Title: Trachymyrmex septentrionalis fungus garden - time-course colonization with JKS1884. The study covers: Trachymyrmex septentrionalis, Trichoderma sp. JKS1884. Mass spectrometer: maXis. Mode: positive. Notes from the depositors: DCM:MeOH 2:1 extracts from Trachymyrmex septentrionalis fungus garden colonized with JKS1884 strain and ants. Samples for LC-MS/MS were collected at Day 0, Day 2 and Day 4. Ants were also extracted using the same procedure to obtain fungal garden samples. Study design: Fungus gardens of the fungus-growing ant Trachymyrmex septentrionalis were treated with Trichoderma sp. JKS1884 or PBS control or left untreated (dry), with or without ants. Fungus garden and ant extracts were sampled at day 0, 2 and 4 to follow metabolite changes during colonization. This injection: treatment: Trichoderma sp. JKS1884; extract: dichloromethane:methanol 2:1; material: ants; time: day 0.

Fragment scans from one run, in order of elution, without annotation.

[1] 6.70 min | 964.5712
• (270.145 7)
• (355.198 21)
• (440.250 32)
• (441.252 7)
• (653.362 18)
• (654.359 9)
• (738.414 31)
• (739.418 12)
• (769.482 22)
• (770.478 10)
• (791.464 100)
• (792.470 50)
• (793.471 10)
• (851.500 12)

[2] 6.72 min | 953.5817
• (282.180 16)
• (355.197 30)
• (395.262 12)
• (440.248 42)
• (441.254 11)
• (523.321 10)
• (653.361 31)
• (654.367 16)
• (738.417 37)
• (739.419 16)
• (769.484 100)
• (770.487 42)
• (771.488 10)
• (851.505 13)

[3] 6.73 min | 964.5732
• (355.194 21)
• (375.222 9)
• (440.249 36)
• (441.257 17)
• (568.292 9)
• (653.365 28)
• (674.346 9)
• (738.425 46)
• (769.477 18)
• (770.496 19)
• (791.468 100)
• (792.460 31)
• (793.461 12)
• (851.492 9)

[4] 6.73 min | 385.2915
• (97.108 8)
• (137.051 6)
• (185.087 5)
• (188.144 6)
• (199.112 5)
• (202.104 6)
• (221.144 6)
• (242.056 5)
• (283.274 7)
• (297.286 5)
• (324.327 26)
• (338.334 6)
• (382.444 10)
• (385.293 100)

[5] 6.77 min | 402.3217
• (136.065 100)
• (137.051 8)
• (358.297 8)
• (359.297 2)
• (402.321 63)

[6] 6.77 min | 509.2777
• (104.112 10)
• (126.103 2)
• (146.063 1)
• (166.139 2)
• (184.075 11)
• (227.170 1)
• (265.027 1)
• (337.202 2)
• (397.152 2)
• (449.327 2)
• (453.213 12)
• (454.219 5)
• (467.317 2)
• (509.277 100)

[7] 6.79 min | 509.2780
• (104.111 9)
• (159.116 2)
• (184.076 14)
• (185.077 2)
• (203.142 2)
• (215.107 2)
• (256.298 3)
• (284.315 2)
• (321.115 2)
• (377.228 2)
• (397.151 2)
• (453.222 9)
• (454.220 9)
• (509.278 100)

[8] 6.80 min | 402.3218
• (95.092 3)
• (131.056 3)
• (136.065 100)
• (137.049 13)
• (137.072 5)
• (138.050 2)
• (149.058 2)
• (151.081 5)
• (159.117 2)
• (163.073 3)
• (283.266 2)
• (358.292 5)
• (359.297 3)
• (402.323 63)

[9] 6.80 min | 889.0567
• (296.204 20)
• (300.154 25)
• (381.250 18)
• (402.317 17)
• (413.235 54)
• (414.250 16)
• (512.311 100)
• (513.315 35)
• (537.335 15)
• (612.408 43)
• (622.387 18)
• (626.430 15)
• (739.439 23)
• (838.508 15)

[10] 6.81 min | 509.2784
• (98.990 5)
• (104.111 5)
• (125.006 3)
• (137.042 3)
• (184.077 8)
• (236.124 5)
• (283.245 3)
• (321.249 4)
• (417.276 3)
• (449.311 3)
• (453.212 12)
• (454.225 5)
• (474.190 3)
• (509.275 100)

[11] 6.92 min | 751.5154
• (167.037 2)
• (168.069 1)
• (184.076 2)
• (266.170 1)
• (273.221 2)
• (310.181 1)
• (311.163 2)
• (349.157 1)
• (367.167 1)
• (395.354 1)
• (540.406 1)
• (597.400 2)
• (748.541 1)
• (751.520 100)

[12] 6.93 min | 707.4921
• (121.107 1)
• (141.068 1)
• (163.082 1)
• (177.111 1)
• (184.076 6)
• (185.090 1)
• (231.095 1)
• (236.243 1)
• (272.207 1)
• (358.234 1)
• (549.421 1)
• (564.510 1)
• (570.537 1)
• (707.492 100)

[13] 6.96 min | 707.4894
• (159.097 4)
• (167.987 3)
• (184.077 39)
• (186.132 4)
• (285.149 4)
• (289.229 4)
• (309.079 3)
• (340.326 3)
• (363.176 3)
• (370.366 3)
• (381.176 3)
• (467.298 3)
• (540.424 4)
• (707.493 100)

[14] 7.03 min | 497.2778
• (161.139 2)
• (178.133 2)
• (241.146 2)
• (252.136 2)
• (253.051 3)
• (309.129 2)
• (344.227 2)
• (369.238 2)
• (385.166 3)
• (386.154 2)
• (435.224 2)
• (441.216 34)
• (442.217 11)
• (497.277 100)

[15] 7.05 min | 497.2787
• (123.045 6)
• (162.063 6)
• (184.076 6)
• (335.189 6)
• (349.255 5)
• (354.256 6)
• (365.191 7)
• (371.218 6)
• (385.151 15)
• (441.214 53)
• (442.211 14)
• (494.528 8)
• (494.561 8)
• (497.277 100)

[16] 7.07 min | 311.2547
• (98.068 4)
• (121.107 4)
• (124.079 4)
• (124.098 4)
• (163.113 4)
• (175.158 3)
• (209.131 4)
• (254.116 3)
• (295.300 4)
• (296.327 13)
• (303.187 4)
• (309.216 4)
• (309.341 4)
• (311.255 100)

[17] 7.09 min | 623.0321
• (289.943 8)
• (331.954 13)
• (351.959 9)
• (393.970 20)
• (413.977 13)
• (415.970 14)
• (455.987 19)
• (457.983 7)
• (475.993 24)
• (477.989 37)
• (540.006 94)
• (541.012 11)
• (558.017 32)
• (623.032 100)

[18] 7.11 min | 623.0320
• (289.943 8)
• (331.953 12)
• (351.960 8)
• (393.968 24)
• (413.976 14)
• (415.970 14)
• (455.987 18)
• (457.981 6)
• (475.993 22)
• (477.988 35)
• (540.005 100)
• (541.008 11)
• (558.015 31)
• (623.032 80)

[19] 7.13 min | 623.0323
• (289.944 7)
• (331.952 14)
• (351.957 10)
• (393.970 20)
• (413.975 12)
• (415.970 13)
• (455.985 19)
• (457.981 7)
• (475.993 21)
• (477.988 39)
• (540.005 100)
• (541.009 11)
• (558.016 35)
• (623.031 88)

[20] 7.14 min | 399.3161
• (106.081 31)
• (109.104 29)
• (119.090 92)
• (133.114 55)
• (136.067 35)
• (145.105 53)
• (149.134 35)
• (159.122 39)
• (187.147 100)
• (251.178 38)
• (311.292 75)
• (312.303 66)
• (328.981 39)
• (352.354 86)

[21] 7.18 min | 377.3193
• (107.091 9)
• (135.122 5)
• (142.083 3)
• (145.054 4)
• (149.136 14)
• (157.104 100)
• (158.109 10)
• (159.119 42)
• (160.122 8)
• (171.116 14)
• (197.135 5)
• (199.153 5)
• (252.193 4)
• (377.319 41)

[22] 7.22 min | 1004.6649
• (161.093 1)
• (251.094 1)
• (263.243 1)
• (307.131 1)
• (313.210 1)
• (368.244 2)
• (369.261 1)
• (404.215 1)
• (516.372 1)
• (758.519 7)
• (759.518 4)
• (944.623 1)
• (945.640 2)
• (1004.666 100)

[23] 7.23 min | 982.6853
• (213.196 18)
• (255.166 16)
• (270.224 26)
• (340.257 30)
• (346.256 15)
• (368.249 100)
• (369.253 40)
• (439.324 12)
• (459.349 11)
• (467.323 50)
• (468.318 22)
• (524.343 53)
• (525.346 26)
• (637.426 24)

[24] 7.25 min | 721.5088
• (149.135 2)
• (168.035 2)
• (184.076 25)
• (185.075 3)
• (186.073 2)
• (194.077 2)
• (243.006 2)
• (269.102 2)
• (271.257 2)
• (294.175 2)
• (335.262 2)
• (337.268 2)
• (482.237 2)
• (721.511 100)

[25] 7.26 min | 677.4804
• (161.137 1)
• (168.067 1)
• (171.062 1)
• (177.117 1)
• (183.217 1)
• (184.074 22)
• (239.154 1)
• (267.274 1)
• (342.308 1)
• (502.338 1)
• (514.277 1)
• (545.382 1)
• (674.505 1)
• (677.481 100)

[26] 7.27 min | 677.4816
• (124.928 1)
• (133.088 1)
• (138.056 1)
• (164.922 1)
• (181.058 1)
• (184.076 19)
• (202.169 1)
• (217.138 1)
• (247.149 1)
• (298.347 1)
• (348.293 1)
• (495.411 2)
• (496.412 1)
• (677.481 100)

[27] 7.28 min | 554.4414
• (102.096 24)
• (123.121 19)
• (221.120 3)
• (257.111 3)
• (283.262 39)
• (284.264 7)
• (296.325 7)
• (340.320 100)
• (341.322 20)
• (366.343 3)
• (551.569 4)
• (551.621 4)
• (552.606 14)
• (554.439 11)

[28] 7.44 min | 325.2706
• (109.110 56)
• (133.089 41)
• (137.980 43)
• (147.095 42)
• (163.123 50)
• (171.016 44)
• (202.116 44)
• (278.258 57)
• (284.323 41)
• (285.330 53)
• (323.337 53)
• (325.271 100)

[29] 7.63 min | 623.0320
• (289.944 7)
• (331.954 9)
• (351.958 8)
• (393.968 22)
• (413.977 15)
• (415.972 16)
• (455.986 16)
• (457.983 7)
• (475.992 23)
• (477.988 40)
• (540.006 100)
• (541.010 14)
• (558.016 33)
• (623.033 98)

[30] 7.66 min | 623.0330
• (289.943 7)
• (331.955 10)
• (351.962 6)
• (353.956 6)
• (393.969 21)
• (413.976 15)
• (415.973 13)
• (455.986 17)
• (475.994 16)
• (477.989 34)
• (540.006 100)
• (541.010 11)
• (558.018 32)
• (623.032 91)

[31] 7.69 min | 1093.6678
• (333.200 7)
• (627.361 7)
• (755.436 8)
• (773.452 7)
• (899.540 7)
• (901.567 7)
• (931.579 15)
• (933.557 27)
• (934.565 21)
• (947.576 12)
• (1005.588 13)
• (1006.571 8)
• (1091.653 10)
• (1093.668 100)

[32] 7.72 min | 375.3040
• (157.104 51)
• (183.116 31)
• (195.119 90)
• (196.126 23)
• (197.133 42)
• (209.135 86)
• (210.138 26)
• (211.148 23)
• (221.133 28)
• (223.148 66)
• (235.147 32)
• (250.173 27)
• (251.179 38)
• (375.303 100)

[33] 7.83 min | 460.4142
• (131.054 22)
• (137.063 15)
• (145.068 26)
• (149.063 96)
• (151.078 100)
• (152.081 5)
• (159.084 16)
• (160.087 6)
• (163.078 74)
• (177.093 35)
• (191.107 9)
• (443.386 18)
• (444.400 9)
• (460.417 24)

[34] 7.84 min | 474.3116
• (174.029 3)
• (250.062 34)
• (251.061 4)
• (252.076 2)
• (306.125 78)
• (307.127 18)
• (308.125 2)
• (362.137 4)
• (362.186 100)
• (363.191 22)
• (418.245 17)
• (419.253 8)
• (471.356 3)
• (474.309 3)

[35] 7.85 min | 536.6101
• (256.259 1)
• (267.104 1)
• (282.313 1)
• (284.332 2)
• (285.325 1)
• (362.193 2)
• (363.190 1)
• (475.309 1)
• (496.294 10)
• (497.298 3)
• (498.295 1)
• (499.329 1)
• (534.596 1)
• (536.611 100)

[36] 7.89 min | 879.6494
• (184.075 7)
• (251.083 4)
• (263.237 4)
• (283.018 21)
• (327.226 4)
• (378.319 4)
• (449.305 14)
• (450.300 8)
• (451.317 100)
• (452.317 23)
• (453.317 5)
• (469.329 5)
• (481.256 5)
• (600.505 6)

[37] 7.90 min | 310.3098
• (95.093 100)
• (97.108 72)
• (100.080 41)
• (107.091 51)
• (110.101 43)
• (111.087 41)
• (121.106 59)
• (128.141 51)
• (203.147 42)
• (268.258 41)
• (268.305 75)
• (275.281 58)
• (293.289 49)
• (310.308 76)

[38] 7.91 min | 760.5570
• (126.094 6)
• (138.096 25)
• (145.103 7)
• (184.076 100)
• (185.081 9)
• (257.226 6)
• (272.258 13)
• (273.224 7)
• (274.260 5)
• (278.248 6)
• (290.247 11)
• (291.229 6)
• (308.259 8)
• (617.578 5)

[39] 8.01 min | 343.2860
• (109.112 4)
• (121.104 3)
• (125.002 7)
• (141.161 3)
• (184.075 100)
• (185.079 13)
• (194.182 3)
• (206.195 14)
• (208.209 58)
• (209.215 8)
• (210.217 6)
• (312.322 4)
• (324.367 3)
• (341.392 11)

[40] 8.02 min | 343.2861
• (96.094 3)
• (108.088 4)
• (109.105 5)
• (125.005 5)
• (135.122 3)
• (138.098 3)
• (184.075 100)
• (185.074 7)
• (206.195 10)
• (208.208 60)
• (209.209 13)
• (312.324 5)
• (340.393 4)
• (341.402 11)

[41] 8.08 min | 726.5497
• (95.094 13)
• (146.987 35)
• (184.075 87)
• (337.276 25)
• (339.293 10)
• (520.510 11)
• (542.492 100)
• (543.494 34)
• (544.491 10)
• (585.526 24)
• (586.527 17)
• (666.484 67)
• (667.488 31)
• (668.489 11)

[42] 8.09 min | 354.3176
• (97.105 2)
• (107.070 3)
• (109.106 3)
• (113.087 2)
• (125.002 13)
• (180.178 3)
• (184.076 100)
• (185.078 7)
• (208.209 59)
• (209.211 13)
• (255.226 2)
• (268.270 2)
• (312.328 5)
• (338.373 3)

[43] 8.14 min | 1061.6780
• (275.199 15)
• (333.203 18)
• (335.218 19)
• (431.236 16)
• (477.250 17)
• (555.329 20)
• (603.352 16)
• (643.378 15)
• (699.452 16)
• (729.459 16)
• (973.585 50)
• (974.594 24)
• (1043.666 18)
• (1061.685 100)

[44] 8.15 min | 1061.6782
• (317.209 17)
• (389.221 16)
• (573.340 18)
• (589.334 24)
• (601.345 16)
• (629.369 17)
• (643.370 17)
• (715.433 17)
• (755.477 20)
• (813.479 21)
• (903.581 17)
• (973.585 72)
• (974.591 55)
• (1061.681 100)

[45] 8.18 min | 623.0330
• (289.941 7)
• (331.953 12)
• (351.959 8)
• (393.971 25)
• (413.976 14)
• (415.971 15)
• (455.988 20)
• (457.984 8)
• (475.993 22)
• (477.988 39)
• (540.006 95)
• (541.010 13)
• (558.017 30)
• (623.033 100)

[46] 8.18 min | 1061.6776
• (333.205 15)
• (571.352 15)
• (573.342 16)
• (587.354 19)
• (589.339 19)
• (603.351 15)
• (629.364 20)
• (683.449 15)
• (755.472 18)
• (813.471 20)
• (901.573 23)
• (973.596 40)
• (974.596 16)
• (1061.678 100)

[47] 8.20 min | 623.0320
• (289.944 7)
• (331.955 10)
• (351.960 10)
• (393.970 21)
• (413.977 12)
• (415.972 12)
• (455.988 19)
• (457.980 7)
• (475.994 22)
• (477.988 39)
• (540.005 100)
• (541.008 15)
• (558.017 36)
• (623.032 98)

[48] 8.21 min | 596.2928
• (131.090 1)
• (138.001 1)
• (266.290 1)
• (286.012 1)
• (297.168 1)
• (312.324 1)
• (441.219 2)
• (497.279 8)
• (498.280 2)
• (592.677 3)
• (593.677 13)
• (594.420 1)
• (594.674 4)
• (596.294 100)

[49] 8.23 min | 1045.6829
• (571.352 11)
• (573.339 12)
• (587.360 15)
• (589.331 15)
• (629.365 15)
• (739.471 13)
• (741.452 15)
• (755.472 13)
• (867.568 11)
• (885.574 22)
• (957.592 41)
• (958.597 27)
• (1043.672 13)
• (1045.685 100)

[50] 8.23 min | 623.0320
• (289.943 6)
• (331.954 12)
• (333.947 5)
• (351.959 8)
• (393.970 18)
• (413.974 14)
• (415.974 12)
• (455.988 18)
• (475.995 20)
• (477.988 37)
• (540.006 89)
• (541.009 10)
• (558.016 31)
• (623.033 100)

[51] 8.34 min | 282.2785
• (95.092 31)
• (97.091 23)
• (110.100 22)
• (122.085 26)
• (123.112 20)
• (138.134 26)
• (153.150 19)
• (157.105 20)
• (159.086 20)
• (199.118 21)
• (221.076 21)
• (223.092 27)
• (262.253 23)
• (282.275 100)

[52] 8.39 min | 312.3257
• (102.096 11)
• (107.079 2)
• (116.114 3)
• (143.088 3)
• (147.119 6)
• (149.066 2)
• (158.157 4)
• (172.171 2)
• (197.059 2)
• (199.111 2)
• (215.137 3)
• (282.307 3)
• (310.304 7)
• (312.324 100)

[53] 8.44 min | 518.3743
• (249.070 6)
• (305.131 29)
• (306.135 4)
• (361.192 100)
• (362.196 25)
• (363.197 2)
• (417.255 38)
• (418.261 10)
• (473.318 12)
• (474.321 4)

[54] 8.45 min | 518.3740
• (249.067 9)
• (305.129 30)
• (306.134 5)
• (361.193 100)
• (362.196 21)
• (363.192 3)
• (417.253 34)
• (418.260 12)
• (473.314 11)
• (474.329 3)
• (475.325 4)

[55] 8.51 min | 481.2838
• (128.110 3)
• (131.091 2)
• (163.097 1)
• (248.129 1)
• (255.135 1)
• (256.304 3)
• (284.326 2)
• (293.133 2)
• (378.804 2)
• (402.951 1)
• (425.846 2)
• (436.410 1)
• (479.202 1)
• (481.282 100)

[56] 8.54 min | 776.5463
• (109.107 8)
• (180.139 17)
• (184.076 65)
• (263.239 7)
• (265.253 13)
• (308.296 8)
• (337.275 7)
• (339.287 23)
• (352.153 14)
• (493.389 17)
• (601.519 100)
• (602.522 34)
• (603.529 10)
• (616.403 7)

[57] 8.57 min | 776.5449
• (95.091 12)
• (109.107 12)
• (180.141 11)
• (184.075 100)
• (263.239 14)
• (265.255 20)
• (276.269 9)
• (278.118 12)
• (308.296 12)
• (339.290 25)
• (352.154 23)
• (493.385 30)
• (601.518 94)
• (602.522 53)

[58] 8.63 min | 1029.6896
• (335.215 22)
• (605.367 19)
• (629.370 21)
• (683.420 23)
• (779.499 21)
• (781.485 32)
• (782.490 22)
• (853.509 44)
• (854.508 35)
• (907.595 19)
• (923.567 20)
• (941.602 100)
• (942.604 56)
• (1029.686 76)

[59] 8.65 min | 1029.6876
• (335.220 34)
• (557.343 26)
• (629.365 39)
• (643.382 28)
• (669.396 27)
• (685.458 27)
• (699.472 24)
• (717.453 24)
• (781.483 31)
• (795.494 25)
• (853.510 28)
• (941.597 100)
• (942.601 55)
• (1029.687 86)

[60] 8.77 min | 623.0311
• (289.944 7)
• (331.955 12)
• (351.960 7)
• (393.970 22)
• (413.976 11)
• (415.972 14)
• (455.986 18)
• (475.993 22)
• (477.989 38)
• (540.006 100)
• (541.008 11)
• (558.017 31)
• (620.703 13)
• (623.032 99)

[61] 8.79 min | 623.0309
• (331.953 10)
• (351.959 7)
• (393.969 20)
• (413.977 11)
• (415.970 12)
• (455.986 21)
• (457.982 6)
• (475.992 22)
• (477.989 38)
• (540.004 99)
• (541.007 12)
• (558.015 35)
• (620.706 16)
• (623.031 100)

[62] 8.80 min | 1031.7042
• (277.140 20)
• (335.223 17)
• (557.351 15)
• (612.372 17)
• (629.379 19)
• (699.462 18)
• (701.459 19)
• (784.506 22)
• (813.582 16)
• (871.611 19)
• (943.605 100)
• (944.619 35)
• (945.629 16)
• (1031.704 80)

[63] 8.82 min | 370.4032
• (98.102 8)
• (107.080 7)
• (125.089 7)
• (128.148 6)
• (154.090 7)
• (181.080 6)
• (241.068 7)
• (255.221 7)
• (282.317 22)
• (286.001 9)
• (298.301 16)
• (352.391 15)
• (368.427 24)
• (370.403 100)

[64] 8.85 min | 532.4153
• (147.119 21)
• (177.130 18)
• (206.190 34)
• (251.054 20)
• (253.042 44)
• (284.331 69)
• (307.110 32)
• (309.107 100)
• (319.168 23)
• (363.169 45)
• (364.169 26)
• (365.166 61)
• (419.237 38)
• (530.556 20)

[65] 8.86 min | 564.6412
• (251.047 7)
• (282.276 4)
• (300.288 1)
• (307.107 15)
• (308.108 3)
• (310.309 3)
• (363.171 31)
• (364.173 7)
• (365.173 2)
• (419.236 10)
• (420.233 3)
• (475.298 4)
• (562.634 2)
• (564.642 100)

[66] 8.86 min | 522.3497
• (97.109 48)
• (124.084 41)
• (184.076 35)
• (242.271 38)
• (253.047 42)
• (267.268 56)
• (268.302 99)
• (270.321 41)
• (286.305 34)
• (294.322 40)
• (297.337 57)
• (309.103 53)
• (340.385 36)
• (520.583 100)

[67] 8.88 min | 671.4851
• (125.005 5)
• (184.075 100)
• (209.118 4)
• (247.135 5)
• (267.123 4)
• (335.229 4)
• (391.242 4)
• (418.264 8)
• (431.274 6)
• (432.286 4)
• (542.393 13)
• (583.395 18)
• (584.400 6)
• (671.486 4)

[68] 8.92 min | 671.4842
• (98.990 3)
• (125.005 3)
• (184.075 100)
• (207.098 3)
• (208.100 3)
• (337.280 4)
• (340.390 3)
• (359.254 3)
• (411.356 3)
• (418.277 5)
• (431.283 3)
• (543.368 19)
• (544.361 10)
• (671.483 3)

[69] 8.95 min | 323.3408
• (97.109 6)
• (181.098 6)
• (208.200 6)
• (279.101 4)
• (321.322 7)
• (323.344 100)

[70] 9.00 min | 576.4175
• (147.118 7)
• (196.134 7)
• (251.044 28)
• (252.045 10)
• (277.215 7)
• (284.330 6)
• (307.105 54)
• (308.112 24)
• (363.170 100)
• (364.177 26)
• (419.227 57)
• (420.237 25)
• (475.296 10)
• (476.299 14)

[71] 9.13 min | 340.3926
• (338.341 3)
• (340.393 100)

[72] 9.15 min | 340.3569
• (338.340 4)
• (340.357 100)

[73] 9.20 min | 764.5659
• (120.971 3)
• (124.025 3)
• (149.136 2)
• (164.010 8)
• (175.145 2)
• (184.075 27)
• (185.079 3)
• (337.273 3)
• (430.270 6)
• (457.231 2)
• (607.394 3)
• (623.520 5)
• (624.515 3)
• (764.565 100)

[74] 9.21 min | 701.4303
• (111.088 4)
• (160.093 3)
• (173.119 5)
• (184.075 86)
• (227.156 3)
• (276.234 4)
• (313.278 6)
• (354.263 3)
• (359.015 4)
• (423.274 3)
• (461.356 3)
• (489.439 4)
• (529.403 4)
• (701.431 100)

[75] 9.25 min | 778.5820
• (171.060 2)
• (184.075 26)
• (195.098 2)
• (229.141 2)
• (299.247 2)
• (306.238 2)
• (315.230 2)
• (352.358 2)
• (433.310 2)
• (437.398 2)
• (444.156 2)
• (496.334 2)
• (603.553 2)
• (778.579 100)

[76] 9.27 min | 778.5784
• (109.063 7)
• (109.105 7)
• (173.121 5)
• (180.140 7)
• (184.075 100)
• (185.078 10)
• (219.185 5)
• (227.135 5)
• (241.188 5)
• (509.265 7)
• (523.290 9)
• (599.479 5)
• (604.551 6)
• (778.574 75)

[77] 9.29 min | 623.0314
• (289.943 9)
• (331.954 13)
• (393.969 24)
• (413.975 18)
• (415.973 16)
• (455.988 24)
• (457.982 8)
• (475.993 22)
• (477.990 37)
• (540.006 100)
• (541.009 13)
• (558.018 36)
• (620.702 20)
• (623.033 87)

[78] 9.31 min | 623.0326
• (289.940 7)
• (331.952 12)
• (351.957 8)
• (393.968 17)
• (413.975 17)
• (415.972 15)
• (455.988 16)
• (475.991 25)
• (477.990 44)
• (540.005 100)
• (541.008 12)
• (558.017 29)
• (620.708 21)
• (623.032 92)

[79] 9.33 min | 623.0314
• (300.324 10)
• (331.954 16)
• (351.960 15)
• (393.970 26)
• (413.977 14)
• (415.972 19)
• (455.986 25)
• (475.993 26)
• (477.990 40)
• (540.005 100)
• (541.009 12)
• (558.018 36)
• (620.707 27)
• (623.033 96)

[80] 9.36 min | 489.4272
• (109.106 6)
• (131.086 4)
• (146.104 5)
• (149.064 4)
• (164.083 4)
• (180.176 8)
• (208.215 4)
• (223.150 4)
• (225.124 4)
• (330.327 4)
• (334.798 5)
• (373.343 4)
• (487.405 12)
• (489.424 100)

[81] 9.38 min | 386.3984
• (123.120 4)
• (163.154 7)
• (282.316 65)
• (283.327 24)
• (284.330 99)
• (285.338 13)
• (286.351 6)
• (300.327 100)
• (301.329 30)
• (323.326 5)
• (338.377 28)
• (339.380 14)
• (368.390 24)
• (386.400 5)

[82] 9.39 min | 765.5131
• (123.120 5)
• (184.075 40)
• (199.025 5)
• (269.096 5)
• (304.261 7)
• (509.275 39)
• (510.271 5)
• (511.282 12)
• (512.276 7)
• (587.539 11)
• (588.554 10)
• (589.492 6)
• (627.542 11)
• (765.517 100)

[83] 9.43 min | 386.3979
• (120.049 3)
• (268.302 5)
• (282.313 80)
• (283.317 11)
• (284.330 100)
• (285.334 17)
• (296.330 4)
• (300.275 3)
• (300.326 94)
• (301.331 15)
• (338.376 9)
• (368.389 20)
• (369.387 7)
• (386.395 4)

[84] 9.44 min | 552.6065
• (179.073 5)
• (282.315 11)
• (284.325 5)
• (285.329 5)
• (296.331 98)
• (297.331 12)
• (298.339 6)
• (300.300 5)
• (314.303 5)
• (356.387 46)
• (357.392 14)
• (534.610 6)
• (550.626 66)
• (552.604 100)

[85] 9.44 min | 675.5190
• (134.108 5)
• (184.074 100)
• (185.077 7)
• (207.102 7)
• (223.131 11)
• (253.105 5)
• (319.219 5)
• (321.157 5)
• (335.139 5)
• (393.264 6)
• (433.289 15)
• (533.372 6)
• (545.381 45)
• (546.392 14)

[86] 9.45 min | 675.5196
• (184.075 60)
• (185.074 10)
• (207.100 16)
• (208.099 5)
• (211.054 5)
• (263.125 7)
• (339.288 9)
• (433.321 6)
• (462.337 5)
• (545.313 5)
• (545.381 100)
• (546.381 28)
• (657.500 7)
• (673.442 6)

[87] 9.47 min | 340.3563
• (95.093 1)
• (97.108 1)
• (98.101 1)
• (111.122 1)
• (112.116 1)
• (168.177 1)
• (322.345 13)
• (323.349 3)
• (324.351 1)
• (338.340 1)
• (340.356 100)

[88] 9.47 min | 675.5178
• (184.073 90)
• (207.088 7)
• (209.113 7)
• (263.128 25)
• (281.149 6)
• (335.144 8)
• (433.284 8)
• (475.347 6)
• (545.380 100)
• (546.376 27)
• (547.388 7)
• (559.368 7)
• (657.516 10)
• (675.518 14)

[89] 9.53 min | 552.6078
• (196.207 6)
• (208.207 24)
• (226.226 6)
• (267.263 8)
• (268.301 8)
• (296.332 71)
• (297.337 7)
• (300.325 6)
• (356.388 51)
• (357.389 22)
• (534.563 7)
• (534.598 7)
• (550.622 61)
• (552.606 100)

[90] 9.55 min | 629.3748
• (122.030 2)
• (207.100 3)
• (210.170 2)
• (214.169 2)
• (225.045 2)
• (247.212 2)
• (283.274 2)
• (307.197 2)
• (311.275 3)
• (359.037 4)
• (373.217 2)
• (378.383 2)
• (485.494 2)
• (629.371 100)

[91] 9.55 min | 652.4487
• (311.317 3)
• (383.140 10)
• (439.202 39)
• (440.206 12)
• (495.199 3)
• (495.264 100)
• (496.274 31)
• (497.263 5)
• (551.329 56)
• (552.333 19)
• (607.390 17)
• (608.399 10)
• (649.740 16)
• (650.731 5)
